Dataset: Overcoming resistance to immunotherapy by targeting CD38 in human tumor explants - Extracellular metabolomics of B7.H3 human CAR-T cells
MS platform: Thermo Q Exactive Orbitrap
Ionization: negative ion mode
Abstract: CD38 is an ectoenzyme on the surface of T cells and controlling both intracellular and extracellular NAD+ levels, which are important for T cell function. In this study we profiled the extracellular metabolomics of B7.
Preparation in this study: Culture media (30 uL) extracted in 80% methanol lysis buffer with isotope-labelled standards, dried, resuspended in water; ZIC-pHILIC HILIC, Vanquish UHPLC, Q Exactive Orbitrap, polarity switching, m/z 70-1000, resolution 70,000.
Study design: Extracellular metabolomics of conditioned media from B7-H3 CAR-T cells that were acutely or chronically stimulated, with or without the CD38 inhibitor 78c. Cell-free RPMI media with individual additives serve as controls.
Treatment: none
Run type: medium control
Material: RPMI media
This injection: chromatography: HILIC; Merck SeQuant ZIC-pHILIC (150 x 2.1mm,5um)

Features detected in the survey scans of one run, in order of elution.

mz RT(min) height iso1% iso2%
132.079 14.02 5.0e5 - -
123.902 14.02 2.7e5 - -
357.224 14.02 2.5e5 - -
251.094 14.04 4.3e5 - -
383.192 14.04 3.8e5 37 29
705.449 14.04 2.9e5 - -
173.097 14.06 2.3e6 - -
178.059 14.06 1.4e6 - -
869.554 14.06 1.0e6 38 -
173.114 14.06 8.7e5 - -
131.087 14.06 5.0e5 - -
131.077 14.06 4.4e5 - -
557.304 14.06 4.1e5 - -
131.078 14.06 3.2e5 - -
173.121 14.06 3.1e5 - -
173.085 14.06 3.0e5 - -
173.110 14.08 1.4e6 - -
175.108 14.08 1.1e6 - -
211.060 14.08 4.9e5 - -
138.093 14.08 4.7e5 - -
173.164 14.08 4.7e5 - -
531.335 14.08 4.6e5 - -
891.535 14.08 4.3e5 40 -
385.172 14.08 4.2e5 - -
98.025 14.08 3.9e5 - -
445.193 14.08 3.4e5 - -
619.306 14.08 3.3e5 32 -
131.086 14.08 3.1e5 - -
196.089 14.08 3.0e5 - -
717.423 14.10 8.9e5 36 -
209.081 14.10 3.8e5 - -
173.089 14.10 3.1e5 - -
105.019 14.12 3.3e5 - -
130.087 14.18 1.4e6 - -
169.098 14.18 5.0e5 - -
94.993 14.22 3.1e5 - -
739.404 14.23 2.4e5 29 -
565.292 14.25 5.6e5 - -
164.056 14.25 3.8e5 - -
113.024 14.29 1.1e6 - -
131.035 14.29 5.7e5 7 -
391.179 14.29 4.6e5 - -
89.024 14.35 2.2e6 - -
232.924 14.35 2.2e6 - -
174.954 14.35 7.4e5 - -
155.947 14.35 3.1e5 - -
233.924 14.35 3.0e5 - -
173.957 14.37 1.0e6 - -
235.078 14.39 5.5e5 - -
313.930 14.41 3.7e5 - -
235.953 14.41 3.6e5 - -
232.976 14.43 3.7e5 - -
187.120 14.47 1.1e6 9 -
301.050 14.49 3.0e5 - -
347.025 14.53 1.3e6 15 3
208.934 14.53 1.1e6 - -
272.992 14.53 3.2e5 - -
116.983 14.53 2.7e5 - -
292.891 14.55 4.7e5 - -
286.911 14.55 4.5e5 - -
210.931 14.55 4.3e5 - -
96.969 14.57 1.3e6 - -
175.024 14.59 2.4e5 - -
333.046 14.68 3.1e5 - -
313.004 14.68 2.4e5 - -
435.045 14.74 9.1e5 14 4
270.888 14.74 2.6e5 - -
274.880 14.76 5.2e5 - -
116.928 14.78 2.0e6 - -
192.911 14.78 8.8e5 - -
196.903 14.78 6.7e5 - -
94.993 14.78 3.5e5 - -
117.928 14.78 2.4e5 - -
273.882 14.80 1.2e6 - -
350.860 14.80 1.0e6 - -
242.961 14.80 3.4e5 - -
197.958 14.80 2.7e5 - -
271.009 14.80 2.4e5 - -
276.931 14.84 4.3e5 - -
351.860 14.88 2.8e5 - -
149.009 14.90 5.2e5 - -
112.937 15.04 2.1e6 - -
94.993 15.06 3.6e5 - -
194.939 15.09 3.2e5 - -
370.869 15.15 2.6e5 - -
198.954 15.23 1.0e6 - -
145.098 15.31 1.6e6 - -
258.920 15.31 7.0e5 - -
124.040 15.37 8.7e5 - -
184.000 15.37 6.3e5 8 -
336.898 15.41 7.0e5 24 -
484.879 15.41 4.8e5 - -
414.876 15.41 2.5e5 33 -
238.891 15.43 1.4e6 - -
396.865 15.43 2.8e5 - -
260.873 15.43 2.8e5 - -
474.842 15.43 2.8e5 36 -
174.947 15.43 2.4e5 - -
406.902 15.45 1.0e6 20 13
145.098 15.47 1.4e6 - -
113.024 15.51 7.2e5 - -
390.981 15.61 2.4e5 - -
288.949 15.73 3.0e5 - -
310.902 15.76 5.2e5 - -
328.925 15.76 4.4e5 - -
467.141 15.76 2.8e5 - -
298.913 15.78 3.5e5 - -
170.997 15.96 3.8e5 - -
94.993 16.00 4.4e5 - -
105.019 16.00 2.5e5 - -
135.945 16.08 4.5e5 - -
94.993 16.30 4.7e5 - -
411.089 16.32 3.1e5 - -
96.969 16.36 1.0e6 - -
145.098 16.50 7.1e5 - -
270.007 16.52 5.0e5 12 -
94.993 16.63 5.3e5 - -
250.947 16.65 3.3e5 - -
128.035 16.77 2.1e6 - -
320.895 16.77 2.5e5 - -
130.087 16.79 9.0e5 - -
113.024 16.79 6.2e5 - -
145.098 16.87 6.0e5 - -
94.993 16.89 5.3e5 - -
145.098 16.99 6.0e5 - -
96.970 17.11 9.9e5 - -
175.024 17.11 5.1e5 - -
235.953 17.13 2.5e5 - -
313.930 17.17 3.6e5 - -
154.959 17.17 2.4e5 - -
113.024 17.19 6.0e5 - -
172.970 17.21 3.9e5 - -
96.970 17.33 8.1e5 - -
140.978 17.33 7.7e5 - -
130.051 17.35 4.3e5 - -
180.958 17.42 3.3e5 - -
204.913 17.42 3.0e5 - -
244.905 17.44 3.8e5 - -
200.957 17.44 3.5e5 - -
306.921 17.44 2.9e5 - -
416.841 17.46 3.6e5 - -
246.929 17.46 2.8e5 - -
409.866 17.48 5.5e5 - -
182.923 17.48 3.6e5 - -
122.963 17.48 3.0e5 - -
150.962 17.48 3.0e5 - -
124.001 17.50 1.2e6 - -
228.947 17.50 5.1e5 - -
375.869 17.50 4.0e5 - -
208.954 17.50 3.7e5 - -
120.972 17.50 3.5e5 - -
91.022 17.52 4.5e5 - -
402.371 17.54 6.2e5 - -
220.918 17.54 4.4e5 - -
372.893 17.54 3.7e5 - -
294.920 17.58 1.4e6 - -
190.943 17.58 1.0e6 - -
286.890 17.58 1.0e6 - -
246.897 17.58 8.6e5 - -
242.944 17.58 6.5e5 - -
207.953 17.58 5.8e5 - -
211.952 17.58 4.8e5 - -
369.385 17.58 3.5e5 - -
162.983 17.58 3.1e5 - -
767.750 17.60 1.8e6 - -
315.401 17.60 9.3e5 - -
123.971 17.60 9.3e5 - -
416.898 17.60 8.5e5 - -
168.973 17.60 3.9e5 - -
156.955 17.62 2.0e6 - -
134.973 17.62 1.9e6 - -
228.943 17.62 1.8e6 - -
303.908 17.62 1.4e6 - -
171.960 17.62 1.2e6 - -
384.875 17.62 1.1e6 - -
468.855 17.62 1.1e6 - -
167.960 17.62 1.1e6 - -
310.934 17.62 1.0e6 - -
352.862 17.62 9.4e5 - -
482.870 17.62 8.7e5 - -
82.975 17.62 8.4e5 - -
697.441 17.62 7.9e5 - -
944.692 17.62 7.5e5 - -
101.989 17.62 7.5e5 - -
142.982 17.62 6.4e5 - -
185.975 17.62 4.3e5 - -
82.973 17.62 3.9e5 - -
878.211 17.63 2.5e6 80 -
732.427 17.63 1.5e6 - -
420.864 17.63 1.5e6 - -
648.118 17.63 1.3e6 - -
161.976 17.63 9.2e5 - -
865.725 17.63 8.2e5 - -
720.767 17.63 7.6e5 - -
923.364 17.63 7.3e5 - -
417.861 17.63 6.1e5 - -
489.788 17.63 5.1e5 - -
489.852 17.63 5.0e5 - -
866.720 17.65 2.5e6 19 -
754.753 17.65 1.3e6 - -
